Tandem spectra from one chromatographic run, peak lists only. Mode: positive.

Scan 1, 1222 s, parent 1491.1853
{731.7140, 52%}
{760.7064, 73%}
{774.7196, 8%}
{943.7570, 100%}

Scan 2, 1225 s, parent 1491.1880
{731.6469, 34%}
{732.6575, 52%}
{733.7242, 27%}
{760.6881, 42%}
{761.6696, 77%}
{762.6555, 42%}
{774.7522, 5%}
{775.6786, 7%}
{776.7056, 6%}
{943.7655, 43%}
{944.7571, 100%}
{945.7944, 79%}

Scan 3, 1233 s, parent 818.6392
{184.0771, 45%}
{504.6031, 8%}
{505.5021, 6%}
{506.6149, 6%}
{552.5242, 6%}
{676.3302, 10%}
{677.1804, 12%}
{689.8628, 4%}
{759.6504, 25%}
{760.7215, 100%}
{801.7883, 4%}

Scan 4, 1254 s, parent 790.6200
{184.0739, 100%}
{185.0776, 39%}
{186.0783, 37%}
{187.0817, 8%}

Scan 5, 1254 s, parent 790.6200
{184.0445, 100%}
{185.0475, 41%}
{186.0433, 35%}
{187.0750, 7%}

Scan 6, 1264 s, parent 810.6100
{184.0934, 39%}
{626.5672, 12%}
{627.6277, 5%}
{749.6844, 12%}
{750.5737, 100%}
{751.5278, 30%}

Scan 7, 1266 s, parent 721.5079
{184.1835, 100%}
{185.1700, 23%}
{186.1024, 9%}
{269.1394, 6%}
{283.2180, 11%}
{299.1887, 6%}
{304.2959, 8%}
{393.4312, 8%}
{480.5189, 6%}
{493.2742, 6%}
{525.2761, 6%}
{575.5820, 14%}
{589.2845, 6%}
{597.6620, 49%}
{608.6026, 6%}
{661.5648, 13%}
{663.6482, 33%}
{704.6011, 19%}

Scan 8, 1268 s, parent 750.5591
{146.9824, 14%}
{184.0739, 100%}
{185.0776, 21%}
{186.0783, 7%}
{626.5233, 5%}

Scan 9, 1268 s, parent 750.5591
{184.0671, 91%}
{185.0589, 17%}
{361.4254, 4%}
{364.2617, 22%}
{387.3159, 6%}
{390.2821, 20%}
{392.2557, 9%}
{603.6310, 5%}
{625.5897, 100%}
{626.5972, 74%}
{651.6750, 5%}
{663.5805, 12%}
{706.4973, 5%}
{707.5573, 10%}
{732.5858, 10%}

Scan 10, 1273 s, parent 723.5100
{184.1379, 11%}
{186.0426, 5%}
{598.4895, 12%}
{599.5057, 22%}
{603.5367, 12%}
{625.5780, 100%}
{663.5499, 13%}
{664.5054, 25%}
{679.5582, 4%}
{705.5380, 17%}
{706.6118, 12%}
{714.2874, 7%}

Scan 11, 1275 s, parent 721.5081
{184.0739, 100%}
{185.0776, 22%}
{186.0785, 12%}

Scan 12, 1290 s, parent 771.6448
{184.0320, 100%}
{711.5914, 17%}
{712.6709, 5%}
{753.7051, 11%}

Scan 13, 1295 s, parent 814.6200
{184.0353, 100%}
{185.0479, 18%}
{771.5864, 9%}

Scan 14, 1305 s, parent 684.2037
{149.0454, 32%}
{207.0331, 8%}
{221.0852, 46%}
{223.0644, 6%}
{225.0437, 31%}
{239.0957, 18%}
{266.2851, 18%}
{266.9999, 8%}
{281.0518, 19%}
{285.0106, 20%}
{299.0627, 15%}
{341.0190, 100%}
{355.0712, 75%}
{359.0296, 89%}
{400.9861, 18%}
{418.9968, 6%}
{429.0901, 43%}
{475.0043, 8%}

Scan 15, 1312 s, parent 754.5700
{361.2889, 16%}
{362.3071, 25%}
{363.2862, 16%}
{392.3367, 74%}
{393.3193, 100%}
{394.2993, 60%}
{735.6540, 9%}
{736.6744, 39%}

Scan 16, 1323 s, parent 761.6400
{184.0634, 100%}
{185.0277, 26%}
{186.0270, 10%}
{742.7306, 5%}
{743.6727, 14%}

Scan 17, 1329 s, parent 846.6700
{123.9522, 4%}
{132.9560, 4%}
{146.9824, 11%}
{184.0738, 100%}
{262.9978, 5%}
{395.6586, 5%}
{452.1669, 5%}
{604.4954, 5%}
{641.5953, 9%}
{663.5760, 9%}
{670.5560, 6%}
{751.6956, 5%}
{771.5534, 5%}
{787.5598, 11%}

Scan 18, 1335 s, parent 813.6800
{184.0261, 100%}
{185.0593, 20%}
{186.0418, 4%}
{794.6657, 13%}
{795.7710, 12%}

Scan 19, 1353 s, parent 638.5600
{283.2744, 12%}
{311.3094, 18%}
{337.3328, 7%}
{338.3002, 14%}
{339.3413, 19%}
{340.3251, 14%}
{341.3103, 11%}
{603.6158, 100%}
{620.7253, 16%}
{621.6286, 96%}

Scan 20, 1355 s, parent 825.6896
{184.0326, 100%}
{185.0075, 6%}
{765.6242, 14%}
{766.5936, 23%}
{795.4550, 7%}
{796.3809, 8%}
{807.7189, 14%}
{825.6934, 8%}

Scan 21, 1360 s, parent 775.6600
{184.0740, 100%}
{185.0457, 19%}
{756.6986, 16%}
{757.7043, 7%}

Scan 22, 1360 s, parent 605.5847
{299.3336, 63%}
{346.3774, 52%}
{570.6281, 71%}
{587.9706, 13%}
{588.6684, 100%}

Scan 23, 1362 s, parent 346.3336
{81.1107, 10%}
{82.0865, 4%}
{93.1204, 5%}
{99.1169, 6%}
{100.1267, 4%}
{107.1420, 6%}
{111.1090, 7%}
{121.0885, 21%}
{125.0836, 4%}
{135.0902, 19%}
{139.1448, 5%}
{149.1761, 11%}
{271.3169, 12%}
{272.3379, 100%}
{328.3029, 5%}

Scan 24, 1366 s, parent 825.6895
{184.0271, 100%}
{765.6446, 10%}
{766.6136, 22%}
{807.7093, 21%}

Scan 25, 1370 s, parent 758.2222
{147.0661, 4%}
{149.0453, 23%}
{184.0739, 100%}
{221.0850, 15%}
{225.0437, 8%}
{239.0954, 5%}
{281.0518, 31%}
{299.0625, 25%}
{341.0189, 21%}
{344.9778, 5%}
{355.0710, 15%}
{359.0294, 19%}
{415.0377, 18%}
{429.0904, 6%}

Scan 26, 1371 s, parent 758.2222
{184.0604, 29%}
{281.0477, 69%}
{299.0290, 17%}
{341.0250, 12%}
{355.0719, 13%}
{415.0400, 8%}
{429.1210, 51%}
{503.1199, 100%}
{616.6870, 26%}
{617.7310, 7%}
{739.8232, 12%}
{740.9777, 11%}

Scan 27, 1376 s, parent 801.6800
{184.0648, 100%}
{185.0361, 15%}
{782.7552, 14%}
{783.7354, 7%}

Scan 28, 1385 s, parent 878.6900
{184.0690, 100%}
{185.0530, 19%}
{186.0302, 5%}
{694.7244, 7%}
{818.6949, 7%}
{819.7581, 9%}

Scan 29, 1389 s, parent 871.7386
{527.2538, 5%}
{597.5421, 7%}
{633.5475, 10%}
{688.5496, 100%}
{689.6212, 6%}
{748.7344, 6%}
{811.8911, 13%}
{812.7116, 49%}
{813.6441, 100%}
{835.8239, 12%}
{841.6788, 6%}
{852.7152, 6%}
{853.8106, 24%}
{854.7342, 9%}
{855.6748, 7%}

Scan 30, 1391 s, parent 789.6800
{184.0672, 100%}
{185.0283, 18%}
{770.7539, 16%}
{771.7603, 8%}

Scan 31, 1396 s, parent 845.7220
{104.1070, 11%}
{184.0739, 100%}
{185.0780, 10%}
{264.2687, 10%}
{390.3796, 4%}
{491.2932, 4%}
{520.8286, 8%}
{521.3331, 15%}
{521.8314, 14%}
{522.3290, 5%}
{612.6105, 15%}
{613.6165, 6%}
{630.6179, 6%}

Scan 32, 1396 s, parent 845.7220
{184.0996, 8%}
{521.1325, 6%}
{522.2389, 7%}
{530.1749, 17%}
{530.9869, 17%}
{607.5145, 5%}
{630.6657, 26%}
{631.6883, 14%}
{754.1078, 4%}
{806.9293, 6%}
{816.0334, 30%}
{816.6864, 14%}
{827.8445, 18%}
{836.4457, 100%}
{837.2223, 42%}

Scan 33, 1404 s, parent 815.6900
{184.0388, 100%}
{185.0536, 26%}
{186.0419, 9%}
{797.7102, 27%}

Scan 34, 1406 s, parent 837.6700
{146.9824, 9%}
{652.6024, 10%}
{653.6061, 39%}
{654.6091, 92%}
{777.5985, 29%}
{778.6021, 100%}
{837.6766, 25%}

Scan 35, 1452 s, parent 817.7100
{184.0263, 100%}
{185.0568, 29%}
{186.0789, 11%}
{799.7330, 29%}

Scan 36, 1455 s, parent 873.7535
{562.5662, 27%}
{590.7907, 16%}
{599.4765, 15%}
{635.5387, 61%}
{690.4619, 64%}
{813.8077, 44%}
{814.7203, 52%}
{815.7675, 25%}
{837.7532, 86%}
{838.7779, 80%}
{839.7095, 23%}
{840.8893, 14%}
{843.9315, 29%}
{844.9849, 49%}
{853.9273, 20%}
{855.1235, 48%}
{855.7421, 93%}
{856.7452, 100%}

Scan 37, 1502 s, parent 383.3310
{123.0275, 7%}
{137.0874, 8%}
{157.0901, 13%}
{163.1478, 8%}
{225.2407, 6%}
{239.2638, 8%}
{251.1255, 6%}
{253.1772, 20%}
{271.1172, 5%}
{281.1987, 6%}
{295.1939, 14%}
{309.2515, 7%}
{323.1746, 18%}
{325.2123, 9%}
{327.0804, 32%}
{337.3175, 9%}
{347.3354, 9%}
{365.2696, 100%}

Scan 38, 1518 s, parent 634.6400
{252.2697, 11%}
{253.2730, 13%}
{264.2695, 82%}
{265.2727, 100%}
{266.2799, 27%}
{282.2802, 20%}
{283.2835, 25%}
{284.2866, 6%}
{368.3900, 11%}
{616.6400, 21%}
{634.6461, 6%}

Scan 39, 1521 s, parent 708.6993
{409.4131, 6%}
{435.3698, 5%}
{508.5220, 5%}
{578.5202, 5%}
{632.7385, 41%}
{647.7766, 7%}
{648.6058, 19%}
{649.6215, 7%}
{650.7004, 100%}
{662.6038, 5%}
{663.4883, 50%}
{664.1794, 5%}
{672.8179, 6%}
{673.5529, 6%}
{680.8177, 5%}
{690.0250, 13%}
{690.7870, 77%}
{691.6819, 31%}

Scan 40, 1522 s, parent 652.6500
{133.0864, 8%}
{280.3009, 11%}
{283.2636, 12%}
{284.2958, 11%}
{286.2744, 4%}
{297.2797, 60%}
{298.3112, 24%}
{311.2953, 61%}
{325.3095, 5%}
{354.3744, 11%}
{368.3875, 5%}
{616.6384, 5%}
{634.6514, 100%}

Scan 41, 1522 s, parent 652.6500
{297.2864, 7%}
{311.3015, 9%}
{634.7413, 100%}
{635.4717, 17%}

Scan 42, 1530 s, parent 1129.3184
{149.0453, 93%}
{207.0327, 23%}
{221.0852, 100%}
{225.0437, 67%}
{239.0959, 39%}
{281.0519, 74%}
{282.0523, 25%}
{285.0105, 44%}
{299.0627, 69%}
{341.0186, 67%}
{342.0195, 27%}
{355.0714, 78%}
{356.0715, 38%}
{357.0692, 26%}
{359.0293, 56%}
{360.0299, 23%}
{400.9862, 19%}
{415.0379, 21%}

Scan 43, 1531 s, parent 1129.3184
{149.0453, 84%}
{221.0850, 100%}
{225.0436, 70%}
{239.0959, 32%}
{266.9990, 21%}
{281.0518, 82%}
{282.0515, 26%}
{285.0105, 47%}
{299.0625, 67%}
{300.0626, 21%}
{341.0188, 70%}
{342.0186, 34%}
{355.0711, 91%}
{356.0717, 40%}
{359.0297, 59%}
{360.0307, 24%}
{400.9855, 21%}
{415.0382, 27%}

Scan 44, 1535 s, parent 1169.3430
{777.5358, 19%}
{784.0032, 20%}
{853.7094, 20%}
{911.6677, 20%}
{997.2575, 26%}
{1009.1193, 20%}
{1028.0139, 20%}
{1067.3467, 22%}
{1084.4745, 63%}
{1109.0868, 85%}
{1109.9877, 70%}
{1111.3960, 60%}
{1112.1063, 20%}
{1125.3832, 35%}
{1131.5159, 25%}
{1133.6578, 32%}
{1151.2003, 100%}
{1152.0656, 86%}

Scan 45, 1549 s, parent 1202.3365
{267.0352, 7%}
{281.0482, 38%}
{282.0641, 14%}
{299.0211, 9%}
{324.9735, 11%}
{341.0328, 30%}
{342.0202, 8%}
{355.0734, 72%}
{356.0527, 30%}
{359.0297, 7%}
{369.0695, 5%}
{415.0457, 7%}
{429.1208, 100%}
{430.1284, 55%}
{503.0896, 47%}
{504.1486, 35%}
{1185.3403, 6%}
{1186.3029, 23%}

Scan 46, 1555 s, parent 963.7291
{291.2421, 22%}
{347.2715, 14%}
{655.5708, 100%}
{945.8633, 24%}

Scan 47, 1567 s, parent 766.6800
{466.4561, 32%}
{467.4913, 70%}
{468.4836, 100%}
{469.4735, 75%}
{491.5071, 25%}
{492.4708, 73%}
{493.4587, 70%}
{520.5178, 21%}
{521.5085, 22%}
{548.5458, 21%}
{549.5053, 26%}
{551.5485, 17%}
{576.5867, 46%}
{577.5760, 73%}
{579.5461, 19%}
{748.9134, 25%}
{749.7427, 43%}
{766.6750, 44%}

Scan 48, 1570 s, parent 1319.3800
{739.6227, 43%}
{755.6390, 40%}
{839.6245, 57%}
{873.9602, 47%}
{995.6976, 39%}
{1063.7626, 47%}
{1146.3835, 47%}
{1171.0331, 56%}
{1189.3674, 50%}
{1195.0061, 47%}
{1213.0500, 45%}
{1259.1754, 49%}
{1276.3976, 100%}
{1282.9874, 41%}
{1290.0446, 44%}
{1300.8966, 56%}
{1302.1824, 86%}
{1302.9712, 59%}

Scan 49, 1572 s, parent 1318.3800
{757.5062, 22%}
{812.9111, 21%}
{821.7746, 26%}
{1047.7970, 29%}
{1078.9985, 18%}
{1117.8627, 29%}
{1146.0999, 26%}
{1164.4565, 18%}
{1188.5576, 28%}
{1195.2068, 18%}
{1228.8162, 21%}
{1233.9608, 33%}
{1242.3838, 51%}
{1260.7292, 24%}
{1279.0493, 20%}
{1299.5013, 36%}
{1300.1581, 100%}
{1301.3799, 25%}

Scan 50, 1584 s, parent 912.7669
{601.5582, 100%}
{603.5330, 14%}
{613.5219, 6%}
{877.8177, 14%}
{895.7598, 87%}

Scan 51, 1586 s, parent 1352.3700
{281.0460, 29%}
{324.9813, 16%}
{327.0231, 11%}
{341.0312, 38%}
{342.1593, 11%}
{343.1178, 11%}
{355.0788, 85%}
{356.0578, 40%}
{357.0464, 25%}
{415.0505, 9%}
{429.0977, 100%}
{430.0994, 48%}
{431.0433, 35%}
{503.1299, 41%}
{504.1566, 27%}
{505.1224, 19%}
{1334.1372, 10%}
{1335.1863, 8%}

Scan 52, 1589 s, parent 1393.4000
{405.4285, 33%}
{727.7034, 37%}
{874.7864, 30%}
{946.0985, 56%}
{1076.0889, 37%}
{1083.8188, 60%}
{1217.1305, 62%}
{1305.6414, 42%}
{1308.0591, 41%}
{1308.8937, 64%}
{1328.9088, 56%}
{1332.9698, 53%}
{1340.7302, 44%}
{1357.0048, 39%}
{1372.2635, 32%}
{1375.2571, 100%}
{1376.2198, 65%}
{1377.7137, 48%}

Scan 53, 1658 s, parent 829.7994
{95.0856, 7%}
{149.9822, 5%}
{225.2215, 13%}
{253.0063, 5%}
{272.2962, 8%}
{378.1692, 5%}
{418.4321, 4%}
{441.2512, 4%}
{443.2540, 5%}
{508.3427, 4%}
{517.5007, 5%}
{517.9557, 6%}
{523.4739, 43%}
{551.4999, 7%}
{570.5480, 100%}

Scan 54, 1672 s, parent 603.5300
{135.1424, 14%}
{149.1942, 17%}
{247.3028, 22%}
{263.2786, 34%}
{264.2441, 18%}
{265.3067, 100%}
{266.2870, 19%}
{319.3346, 59%}
{320.3208, 36%}
{321.3178, 28%}
{338.3716, 10%}
{339.3536, 51%}
{340.3618, 19%}
{341.3477, 13%}
{528.5355, 23%}
{529.5432, 27%}
{546.5529, 30%}
{547.5560, 15%}

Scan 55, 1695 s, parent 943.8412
{577.4371, 15%}
{592.6274, 10%}
{593.5618, 9%}
{599.5726, 15%}
{600.5720, 14%}
{601.7065, 11%}
{602.5599, 13%}
{603.6857, 10%}
{621.7786, 8%}
{643.6779, 15%}
{645.6444, 27%}
{646.6925, 13%}
{655.6457, 10%}
{883.9954, 14%}
{908.9053, 10%}
{925.3187, 34%}
{925.9738, 100%}
{926.9061, 99%}

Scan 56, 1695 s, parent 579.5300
{266.3328, 100%}
{267.3119, 11%}
{313.3660, 18%}
{314.3664, 20%}
{321.3445, 16%}
{322.3539, 22%}
{504.5956, 20%}

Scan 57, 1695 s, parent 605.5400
{264.3334, 8%}
{266.2969, 100%}
{267.2794, 18%}
{319.3055, 10%}
{320.3120, 12%}
{321.3495, 22%}
{322.3698, 23%}
{323.3263, 5%}
{339.3817, 25%}
{340.3509, 29%}
{341.3615, 14%}
{342.3611, 4%}
{512.5624, 5%}
{530.5917, 34%}
{531.5652, 9%}
{548.5908, 7%}

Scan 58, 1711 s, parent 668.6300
{175.0529, 5%}
{246.9493, 5%}
{279.8936, 5%}
{283.2635, 77%}
{286.0067, 5%}
{311.2951, 100%}
{316.1651, 7%}
{344.7263, 5%}
{545.9197, 5%}
{602.9023, 6%}
{650.6454, 8%}

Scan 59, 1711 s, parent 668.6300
{283.2204, 42%}
{311.3141, 54%}
{369.3943, 47%}
{370.3508, 100%}
{371.3315, 88%}
{650.5799, 30%}
{651.5952, 15%}

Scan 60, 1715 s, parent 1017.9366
{369.3770, 100%}
{493.5148, 9%}
{565.5388, 7%}
{647.6929, 27%}
{649.6793, 62%}
{729.7739, 4%}

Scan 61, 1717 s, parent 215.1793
{95.1063, 25%}
{105.1188, 19%}
{109.1310, 8%}
{119.0945, 56%}
{131.1418, 8%}
{133.1548, 88%}
{135.1515, 28%}
{145.1216, 46%}
{147.1873, 17%}
{159.0943, 100%}
{173.1472, 51%}
{187.1585, 89%}

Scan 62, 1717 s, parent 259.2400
{81.1134, 8%}
{95.1069, 18%}
{105.0808, 7%}
{109.1067, 15%}
{119.0684, 16%}
{121.1379, 11%}
{123.1226, 8%}
{133.1046, 48%}
{135.0830, 14%}
{147.1219, 93%}
{149.1515, 29%}
{161.1709, 35%}
{175.1542, 40%}
{177.1665, 24%}
{189.1421, 44%}
{203.1914, 100%}
{217.2160, 18%}
{231.1955, 19%}

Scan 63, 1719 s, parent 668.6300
{114.0689, 7%}
{180.2073, 8%}
{192.7852, 7%}
{234.7722, 6%}
{251.9937, 7%}
{283.2639, 100%}
{288.9012, 7%}
{300.7300, 6%}
{300.7430, 6%}
{302.2006, 8%}
{311.2950, 94%}
{377.9807, 7%}
{382.4221, 6%}
{427.0795, 6%}
{494.5637, 7%}
{521.5294, 6%}
{650.6445, 14%}

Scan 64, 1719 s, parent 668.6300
{283.3252, 28%}
{311.2705, 40%}
{369.3784, 27%}
{370.3646, 100%}
{371.3629, 61%}
{650.5755, 19%}
{651.5754, 14%}

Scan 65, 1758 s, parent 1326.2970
{306.3192, 25%}
{675.8281, 59%}
{786.8589, 30%}
{841.5452, 50%}
{881.4604, 51%}
{989.9061, 22%}
{1124.5588, 100%}
{1233.2059, 57%}
{1237.3175, 24%}
{1266.4570, 60%}
{1268.0975, 93%}
{1268.7963, 84%}
{1270.0854, 45%}
{1272.1720, 90%}
{1279.2349, 61%}
{1282.1179, 91%}
{1285.0331, 46%}
{1308.5145, 76%}

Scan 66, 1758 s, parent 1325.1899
{673.7262, 100%}
{674.7311, 58%}
{675.4471, 16%}
{735.7486, 17%}
{763.6410, 7%}
{1019.9534, 10%}
{1087.6130, 12%}
{1131.6377, 8%}
{1208.3680, 12%}
{1251.5250, 10%}
{1265.3750, 8%}
{1275.0292, 12%}
{1280.8571, 17%}
{1284.1115, 12%}
{1290.4958, 18%}
{1295.6212, 23%}
{1303.1716, 9%}
{1306.5950, 11%}

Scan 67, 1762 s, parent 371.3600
{135.1330, 41%}
{147.1477, 35%}
{161.1413, 41%}
{162.1584, 42%}
{190.2044, 42%}
{204.1867, 44%}
{216.2163, 47%}
{230.2336, 40%}
{234.2424, 42%}
{243.2484, 42%}
{244.2474, 100%}
{245.2273, 48%}
{258.2657, 66%}
{259.2559, 56%}
{260.2826, 64%}
{261.2574, 39%}
{274.2811, 46%}
{288.3105, 48%}

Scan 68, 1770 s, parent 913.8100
{599.6476, 6%}
{600.6650, 11%}
{605.8118, 5%}
{606.7719, 10%}
{608.7443, 5%}
{627.9014, 67%}
{628.7651, 100%}
{629.6627, 28%}
{630.6453, 54%}
{655.7162, 7%}
{656.7115, 15%}

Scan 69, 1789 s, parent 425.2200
{122.9869, 8%}
{237.1563, 8%}
{239.1525, 7%}
{267.1283, 6%}
{281.1170, 7%}
{295.1682, 13%}
{309.0797, 7%}
{311.2241, 6%}
{323.2807, 7%}
{325.2251, 6%}
{337.1622, 13%}
{351.1626, 7%}
{365.2000, 100%}
{367.1314, 17%}
{379.2666, 8%}
{383.2961, 7%}
{407.2623, 56%}
{408.3739, 25%}

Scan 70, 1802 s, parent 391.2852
{71.0343, 15%}
{113.0958, 30%}
{149.0034, 100%}
{149.9947, 45%}
{167.0137, 19%}
{167.9971, 11%}
{195.0712, 6%}
{260.9423, 14%}
{262.1072, 14%}
{279.0720, 49%}
{280.1013, 85%}
{332.0964, 15%}
{334.1855, 5%}
{357.1948, 8%}
{373.4019, 10%}
{374.2901, 26%}
{375.1417, 21%}
{391.2816, 93%}

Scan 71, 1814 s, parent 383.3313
{123.0041, 6%}
{137.1005, 6%}
{157.1247, 9%}
{163.1131, 10%}
{209.0652, 6%}
{239.2055, 7%}
{247.2315, 13%}
{253.1060, 15%}
{267.1750, 7%}
{271.1466, 6%}
{295.1789, 12%}
{301.1770, 10%}
{309.1506, 8%}
{323.1897, 20%}
{325.1330, 12%}
{327.0904, 29%}
{347.1410, 6%}
{365.2773, 100%}

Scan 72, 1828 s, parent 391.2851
{149.0028, 100%}
{149.9998, 48%}
{167.0360, 21%}
{168.0851, 10%}
{195.2208, 5%}
{261.1056, 10%}
{262.1878, 17%}
{279.1723, 47%}
{280.1333, 77%}
{332.0853, 16%}
{333.2123, 5%}
{348.2165, 4%}
{356.3490, 7%}
{357.2458, 4%}
{373.3485, 9%}
{374.2462, 28%}
{375.1562, 26%}

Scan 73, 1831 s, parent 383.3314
{137.1260, 7%}
{157.1689, 13%}
{163.1567, 10%}
{225.2138, 6%}
{239.1762, 9%}
{247.2359, 12%}
{251.1900, 6%}
{253.0987, 17%}
{271.3224, 9%}
{295.1932, 17%}
{301.1846, 11%}
{309.1454, 8%}
{323.1605, 25%}
{325.3084, 8%}
{327.0967, 27%}
{337.2828, 9%}
{355.2763, 7%}
{365.2765, 100%}

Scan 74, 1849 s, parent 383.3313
{123.0205, 1%}
{157.0991, 2%}
{163.1800, 1%}
{225.2036, 1%}
{239.1606, 1%}
{247.2242, 2%}
{253.1827, 2%}
{267.2093, 1%}
{295.1479, 2%}
{301.2195, 1%}
{309.2052, 1%}
{323.3091, 3%}
{325.1137, 2%}
{327.1033, 3%}
{337.3026, 1%}
{347.1544, 1%}
{365.2491, 14%}
{383.3313, 100%}

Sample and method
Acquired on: LTQ Velos ETD
Run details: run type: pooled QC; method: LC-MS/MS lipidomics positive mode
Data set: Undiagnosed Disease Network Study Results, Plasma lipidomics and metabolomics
